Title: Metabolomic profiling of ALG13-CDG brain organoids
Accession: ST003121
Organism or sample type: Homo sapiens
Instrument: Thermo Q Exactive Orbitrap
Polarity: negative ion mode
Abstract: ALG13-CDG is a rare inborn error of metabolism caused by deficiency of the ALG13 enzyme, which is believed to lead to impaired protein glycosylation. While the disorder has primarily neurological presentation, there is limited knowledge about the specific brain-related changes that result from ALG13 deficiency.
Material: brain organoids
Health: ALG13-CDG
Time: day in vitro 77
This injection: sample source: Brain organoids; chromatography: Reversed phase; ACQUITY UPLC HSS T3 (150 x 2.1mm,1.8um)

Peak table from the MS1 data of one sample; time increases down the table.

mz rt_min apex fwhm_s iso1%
124.040 24.47 9.1e5 14 -
259.138 24.47 6.6e5 12 -
119.035 24.48 5.2e6 285 -
226.152 24.48 5.2e6 3 -
468.308 24.48 8.1e5 7 -
271.174 24.48 6.8e5 23 -
210.139 24.48 5.6e5 9 -
417.213 24.49 8.3e5 4 -
226.151 24.50 4.8e6 12 -
421.307 24.50 7.3e5 13 -
211.147 24.52 1.9e6 12 -
294.132 24.52 1.2e6 36 -
246.126 24.52 1.2e6 16 -
437.223 24.52 9.3e5 7 -
226.055 24.52 9.9e5 6 -
200.129 24.53 3.4e6 14 13
286.166 24.53 1.3e6 48 21
252.124 24.54 5.5e5 14 -
285.263 24.55 3.3e6 17 10
526.166 24.55 6.1e5 12 36
210.160 24.57 6.8e5 10 -
338.269 24.57 6.1e5 17 -
210.145 24.58 3.2e6 7 -
292.153 24.58 1.1e6 15 -
116.929 24.62 1.1e7 43 -
539.335 24.62 7.3e5 36 -
124.040 24.62 6.0e5 11 -
471.308 24.67 8.9e5 13 24
244.155 24.68 2.1e6 17 16
251.176 24.68 2.0e6 15 -
574.387 24.68 8.5e5 11 -
142.124 24.69 5.5e6 13 8
347.233 24.69 7.5e5 14 28
191.108 24.72 7.5e5 14 -
342.228 24.73 9.5e6 14 19
312.127 24.73 2.1e6 11 -
240.124 24.73 1.0e6 28 -
227.129 24.74 1.6e7 12 13
509.360 24.74 4.1e6 13 32
310.166 24.74 1.5e6 16 -
183.139 24.74 1.5e6 12 -
454.282 24.74 7.4e5 10 -
330.192 24.76 5.9e5 37 -
166.124 24.77 8.9e5 13 -
266.140 24.77 7.7e5 45 -
237.161 24.78 6.3e5 17 -
184.134 24.79 5.3e6 13 11
229.144 24.80 9.9e6 13 -
511.340 24.80 2.1e6 22 30
344.207 24.82 2.8e6 21 21
238.145 24.82 1.9e6 19 20
297.190 24.82 1.8e6 15 -
510.392 24.83 2.0e6 12 35
230.148 24.83 1.3e6 12 -
319.215 24.83 1.0e6 14 -
343.259 24.84 1.2e7 15 20
199.134 24.84 9.6e5 17 -
456.297 24.84 5.7e5 14 -
283.239 24.85 2.4e6 15 -
197.118 24.85 6.4e5 52 -
242.176 24.87 6.1e6 14 16
238.109 24.87 7.2e5 11 -
210.145 24.88 1.3e6 28 -
132.924 24.89 4.9e6 54 -
116.921 24.90 4.8e6 54 -
289.165 24.90 8.3e5 35 -
243.171 24.91 2.1e6 13 13
138.093 24.91 6.7e5 13 -
132.943 24.91 6.6e5 88 -
523.340 24.92 1.3e6 26 32
296.150 24.92 7.8e5 22 -
116.929 24.94 1.1e7 10 -
312.181 24.94 4.0e6 20 16
236.096 24.94 1.2e6 11 -
356.207 24.97 2.8e6 22 22
213.150 24.97 1.1e6 14 -
222.150 24.99 1.3e6 20 -
210.145 24.99 9.5e5 29 -
298.166 25.01 1.0e6 39 -
141.092 25.02 1.7e7 5 -
352.158 25.02 6.4e5 29 -
228.160 25.03 1.4e7 25 13
227.176 25.03 3.3e6 43 -
268.155 25.04 4.7e6 13 14
147.030 25.04 5.9e5 195 -
272.187 25.05 2.2e6 64 15
87.009 25.06 5.0e6 249 -
507.345 25.06 1.8e6 36 -
116.929 25.07 1.2e7 6 -
131.944 25.07 2.4e6 57 -
173.118 25.07 6.9e5 14 -
257.159 25.08 1.3e6 13 -
160.106 25.08 5.9e5 149 -
574.387 25.08 5.8e5 11 -
347.233 25.09 1.2e6 13 23
508.348 25.09 5.5e5 20 -
354.191 25.10 2.0e6 11 19
223.095 25.11 4.6e6 13 10
226.139 25.11 6.8e5 18 -
256.155 25.12 9.7e6 13 -
